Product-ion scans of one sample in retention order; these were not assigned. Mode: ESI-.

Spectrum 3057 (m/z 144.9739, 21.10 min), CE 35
'56.994' '100'
'60.992' '14'
'61.945' '3'
'83.049' '8'
'99.041' '4'
'100.984' '17'
'101.059' '9'

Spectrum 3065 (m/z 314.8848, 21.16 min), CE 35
'81.896' '3'
'99.945' '3'
'119.972' '3'
'169.096' '3'
'185.783' '4'
'219.145' '3'
'274.894' '6'
'278.873' '5'
'296.874' '100'
'314.885' '79'

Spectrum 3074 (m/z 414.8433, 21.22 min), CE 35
'66.999' '4'
'81.880' '5'
'166.054' '5'
'305.051' '5'
'352.883' '25'
'396.830' '7'
'414.844' '100'

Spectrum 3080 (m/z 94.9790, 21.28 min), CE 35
'58.970' '2'
'76.948' '1'
'76.968' '100'
'94.979' '61'

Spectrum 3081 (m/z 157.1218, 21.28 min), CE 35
'63.950' '3'
'78.957' '6'
'113.059' '8'
'129.147' '3'
'134.971' '6'
'142.185' '3'
'157.122' '100'

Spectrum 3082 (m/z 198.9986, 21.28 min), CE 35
'58.992' '22'
'68.994' '28'
'78.957' '10'
'128.995' '100'
'129.035' '2'
'130.990' '2'
'146.986' '14'
'154.958' '21'
'180.941' '3'
'180.955' '4'

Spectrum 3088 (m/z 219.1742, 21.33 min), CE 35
'219.080' '1'
'219.140' '1'
'219.150' '1'
'219.174' '100'
'219.217' '1'
'219.260' '1'

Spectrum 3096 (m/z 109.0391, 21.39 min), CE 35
'50.292' '49'
'51.204' '53'
'55.270' '53'
'59.223' '80'
'59.833' '56'
'65.275' '55'
'91.242' '100'

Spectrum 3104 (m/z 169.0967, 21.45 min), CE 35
'115.136' '8'
'125.096' '16'
'127.146' '9'
'169.097' '100'

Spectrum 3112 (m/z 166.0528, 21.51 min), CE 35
'56.994' '1'
'60.992' '2'
'68.994' '10'
'79.956' '36'
'80.964' '3'
'122.031' '1'
'122.966' '9'
'140.977' '4'
'166.053' '100'

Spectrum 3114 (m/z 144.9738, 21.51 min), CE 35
'56.994' '100'
'60.992' '12'
'62.992' '3'
'83.048' '5'
'99.041' '5'
'100.984' '18'
'101.059' '10'
'110.882' '3'
'113.022' '3'

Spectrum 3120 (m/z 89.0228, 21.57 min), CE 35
'55.965' '2'
'59.012' '4'
'71.012' '3'
'73.010' '4'
'89.023' '100'

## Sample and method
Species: Mus musculus
Acquired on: Thermo Q Exactive Orbitrap
Preparation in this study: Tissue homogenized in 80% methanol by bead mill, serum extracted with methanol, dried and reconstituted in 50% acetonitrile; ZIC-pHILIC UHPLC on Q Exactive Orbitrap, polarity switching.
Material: maternal serum
Genotype: Akita diabetic dam
Time: embryonic day 12
Treatment: 13C-glucose infusion of dam for 3 hours
Health: diabetic pregnancy (hyperglycemic)
Dataset: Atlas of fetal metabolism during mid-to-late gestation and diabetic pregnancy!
